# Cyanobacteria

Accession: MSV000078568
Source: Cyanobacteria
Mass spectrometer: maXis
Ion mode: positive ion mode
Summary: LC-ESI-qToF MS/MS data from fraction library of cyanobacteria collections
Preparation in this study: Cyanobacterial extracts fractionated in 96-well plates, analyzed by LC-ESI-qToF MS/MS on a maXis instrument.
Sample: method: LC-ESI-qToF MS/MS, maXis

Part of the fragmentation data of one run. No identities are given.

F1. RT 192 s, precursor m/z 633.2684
140.1071:38 168.1003:27 224.1042:22 228.0013:16 229.9995:22 334.1758:29 352.1828:15 436.2453:22 447.2567:13 493.7797:10 494.2881:12 608.7803:9 621.2758:55 621.7777:46 622.2753:100 622.7775:58 623.2803:29 623.7766:15 625.2597:16 625.7544:10 626.2601:22 626.7598:15

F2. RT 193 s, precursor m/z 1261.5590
140.1069:23 168.1022:33 251.1435:25 334.1759:100 335.1825:15 337.1917:13 436.2448:71 447.2531:14 479.0884:18 481.0923:28 482.0987:15 519.2787:46 632.3573:27 633.3705:21 689.3712:13 808.3267:13 1241.5422:34 1242.5319:17 1243.5382:51 1244.5507:17 1245.5431:19 1259.5518:13

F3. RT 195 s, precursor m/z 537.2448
106.0744:10 165.0993:11 181.1391:9 184.1343:15 190.1286:12 228.9370:11 242.0203:14 244.0170:28 270.0190:10 275.1613:10 354.1848:10 415.6899:12 439.2991:9 441.2660:9 504.0348:11 517.7664:11 518.2983:12 521.2794:10 527.2590:9 528.2463:10 535.7353:10 537.2461:100

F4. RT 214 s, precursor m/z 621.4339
100.1397:9 242.0254:8 268.9834:8 278.1805:6 282.1780:6 310.1807:6 312.2346:7 315.1910:41 316.1925:11 333.2003:100 334.2035:11 335.2074:11 447.2900:9 481.2212:6 500.2398:8 556.3714:9 557.2026:7 581.6883:7 584.4310:6 587.3998:7 613.3166:7 621.4280:11

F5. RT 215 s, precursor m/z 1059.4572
215.0173:6 230.0013:5 553.1043:6 607.4164:6 682.3770:6 749.8312:6 768.3149:6 770.4568:6 777.3887:8 892.9011:5 940.3969:7 942.3682:5 1017.1922:6 1026.9142:8 1029.1541:5 1029.9203:6 1030.5464:7 1042.4448:7 1057.4625:56 1057.6030:7 1057.6825:6 1059.4521:100

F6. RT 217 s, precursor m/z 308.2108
111.0796:11 123.1146:10 153.0257:10 207.2116:9 208.2167:16 225.2249:22 235.2058:11 249.1464:12 253.2175:21 271.1635:11 279.1639:12 290.1986:68 290.3254:11 290.6999:13 292.1912:12 293.2088:30 297.1723:24 299.2046:100 299.3549:9 299.7097:35 300.2130:20 308.2079:18

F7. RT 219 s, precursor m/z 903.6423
253.2218:4 254.1528:5 309.1744:29 327.1833:22 328.1879:6 333.2051:6 345.1962:14 561.3865:4 579.3916:25 580.3898:12 597.4050:27 597.4811:5 598.4047:14 615.4124:100 616.4159:25 617.4162:9 618.4186:7 619.4039:5 621.4363:6

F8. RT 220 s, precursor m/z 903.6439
291.1634:5 309.1754:13 310.1768:5 315.1912:5 327.1843:33 328.1865:8 333.1972:6 345.1926:16 346.2011:4 363.1996:6 561.3800:8 579.3904:32 580.3950:13 597.4031:41 598.4105:14 599.4060:9 615.4139:100 616.4153:41 617.4204:7 618.4177:4 621.4540:6

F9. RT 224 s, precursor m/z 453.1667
239.0896:5 239.1627:100 240.1666:18 453.1639:16

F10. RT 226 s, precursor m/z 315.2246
105.0704:6 111.0404:8 158.9914:8 162.9735:7 170.1288:10 190.0671:6 226.8969:8 231.0468:7 239.1615:100 240.1653:15 241.1964:7 253.9910:6 254.0608:7 257.1695:9 267.1586:6 268.1712:6 268.2658:7 269.1237:6 301.1274:6 313.0581:7 313.2042:14 315.2260:47

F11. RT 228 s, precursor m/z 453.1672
146.0700:6 147.9546:5 174.0287:4 229.1203:5 239.1607:31 240.1599:5 243.0849:5 263.1331:5 273.1638:5 284.0527:5 288.1934:5 318.8555:5 326.9305:5 366.9990:5 373.1708:4 374.7795:5 392.1524:5 410.3340:6 410.8260:5 413.2095:4 437.2899:5 453.1656:100

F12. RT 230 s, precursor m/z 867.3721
293.1813:4 437.1911:5 453.1661:100 453.2709:6 454.1662:25 455.1745:15 586.4486:4 678.9745:4

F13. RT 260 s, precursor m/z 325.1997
127.0323:7 127.0749:6 154.0316:7 183.1319:8 199.1758:7 221.1555:8 235.8999:7 252.0817:6 263.1269:6 264.8925:7 267.2656:8 267.2884:8 281.8835:6 285.2838:13 286.3250:9 286.8935:6 287.1945:6 298.6937:8 301.8908:7 303.1542:7 305.1396:8 325.1981:100

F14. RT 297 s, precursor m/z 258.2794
111.0822:8 120.9845:7 130.9379:7 135.9566:7 167.1049:8 177.0083:7 178.0797:8 179.9640:8 180.1038:7 198.8894:6 202.9857:8 218.9070:8 219.1006:5 225.0716:10 230.9043:9 243.9423:8 256.1712:8 258.2777:100

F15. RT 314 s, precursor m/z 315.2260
122.0924:5 143.9085:7 145.0160:5 173.1321:5 175.0253:5 197.8970:7 198.9876:7 202.8977:6 203.1444:5 214.9206:5 247.0543:6 249.9249:4 254.2126:6 256.2348:5 257.1914:5 279.2310:10 282.1407:5 297.2198:5 313.2069:12 315.2253:100

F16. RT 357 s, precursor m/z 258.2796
111.0844:10 128.0708:8 140.1140:8 165.1248:9 168.8513:9 179.9705:8 187.1072:8 199.0890:11 200.0744:10 212.2044:9 220.2195:9 234.9413:8 256.3003:44 258.2802:100

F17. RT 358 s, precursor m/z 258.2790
100.1198:5 110.9733:8 133.0876:6 165.9033:6 171.2156:7 201.0793:6 214.1601:6 238.1921:7 239.2376:6 240.2638:6 242.0440:8 256.2596:8 256.2997:42 258.2801:100

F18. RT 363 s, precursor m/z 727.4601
90.9751:7 121.8420:8 158.9712:7 226.9523:7 288.9275:7 326.9094:8 349.1984:6 351.1573:7 426.1219:7 441.2993:9 486.2328:6 500.1282:6 577.8878:7 606.3325:8 614.6280:6 643.3211:10 658.8349:7 665.8160:7 668.7567:6 678.7164:12 696.4543:8 727.4589:100

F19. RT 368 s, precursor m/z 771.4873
107.9642:2 178.1167:2 185.0950:3 226.9484:4 269.9628:3 287.1436:2 288.9236:3 301.0749:3 303.1435:2 387.2414:2 415.9325:2 656.8225:2 687.3755:3 692.2891:3 701.2302:2 725.1360:2 766.5487:4 767.5215:3 768.5027:3 768.5494:3 769.0671:2 771.4843:100

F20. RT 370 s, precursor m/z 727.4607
151.0159:1 218.0776:1 226.9538:2 290.1297:1 337.1065:1 404.1938:1 443.1325:2 443.8827:2 449.1395:2 464.7952:1 510.1927:2 580.9011:2 641.3456:1 642.3683:1 662.8051:2 664.7946:2 670.0081:1 706.4854:2 719.4357:1 723.5037:1 725.2339:1 727.4615:100

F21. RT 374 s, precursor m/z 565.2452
158.9712:8 226.9537:11 251.1316:9 362.9292:9 378.3369:12 417.2981:8 430.9232:9 435.1747:10 455.7517:9 475.2408:10 489.2258:8 493.2526:15 521.2125:26 522.2272:11 522.7252:8 536.2467:12 538.2470:13 548.2308:15 550.2183:43 551.2228:39 563.3687:9 565.2410:100

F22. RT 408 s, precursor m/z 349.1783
160.1427:6 174.9781:8 217.1880:8 234.1122:9 253.3062:9 255.9007:8 266.1045:7 286.3050:6 287.3229:6 315.1566:9 321.2023:8 327.2226:8 331.1186:7 345.9678:5 347.1255:16 347.1931:9 347.2543:7 349.1780:100

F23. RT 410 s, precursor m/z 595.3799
226.9595:6 259.1196:4 301.9598:4 309.0173:5 309.2029:100 310.2054:22 311.2062:4 595.3886:13

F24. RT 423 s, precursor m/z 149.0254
120.0797:39 123.9646:18 132.0053:21 133.9592:17 134.0979:11 135.1034:100 136.1054:16 142.9863:20

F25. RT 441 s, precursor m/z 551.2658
158.9585:4 195.1016:5 200.9520:5 221.1417:5 226.9475:4 238.1426:5 264.9669:5 314.1607:4 416.4200:5 436.2794:5 436.8783:5 450.2278:4 461.2355:5 462.3778:6 463.2132:17 465.2238:4 476.2953:4 504.2531:4 536.2386:4 544.2320:4 549.2019:5 551.2631:100

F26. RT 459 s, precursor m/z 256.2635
54.0611:3 129.9948:4 130.1287:3 150.9451:3 157.8942:3 179.9573:4 181.1875:4 184.1302:3 184.9115:3 195.9119:6 214.2214:3 217.1501:5 221.9390:3 225.1437:4 254.2482:3 256.2637:100

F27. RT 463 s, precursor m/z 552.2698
128.9550:35 164.9431:36 170.0246:34 186.0820:40 226.9565:29 355.1625:35 374.2597:39 379.1809:29 395.9413:36 401.3733:35 435.2256:37 449.2148:41 451.2387:34 461.2464:35 464.2155:65 488.0023:33 522.2783:30 534.2590:31 549.3511:57 550.3465:61 550.4292:30 552.2672:100

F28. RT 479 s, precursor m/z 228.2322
58.9443:6 100.9597:9 112.9865:5 128.9530:8 144.9225:5 145.9298:6 145.9546:5 163.0316:8 163.9372:11 165.9645:6 166.1106:7 180.0583:7 184.9813:5 185.0111:5 185.1221:6 186.9562:14 198.1182:6 210.2199:9 214.9234:7 228.2322:100

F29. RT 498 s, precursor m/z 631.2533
156.9900:11 158.9636:14 171.0592:10 201.0340:13 208.9840:10 247.2078:9 319.1082:9 362.9209:9 381.1953:10 401.9639:9 479.7854:10 514.2308:12 533.4498:9 537.2234:22 538.2307:23 540.7974:10 543.2543:9 566.8791:10 595.3461:11 613.2347:16 615.2397:9 631.2556:100

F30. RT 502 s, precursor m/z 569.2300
173.0774:9 198.9711:5 226.9506:16 277.2485:6 288.9344:6 299.0244:5 301.8150:4 330.8942:5 362.9241:15 365.1111:5 388.8300:4 439.7915:5 484.8209:5 501.9237:7 506.8134:6 511.3443:4 530.5216:5 531.1773:4 548.5406:5 566.8642:6 567.3281:5 569.2301:100
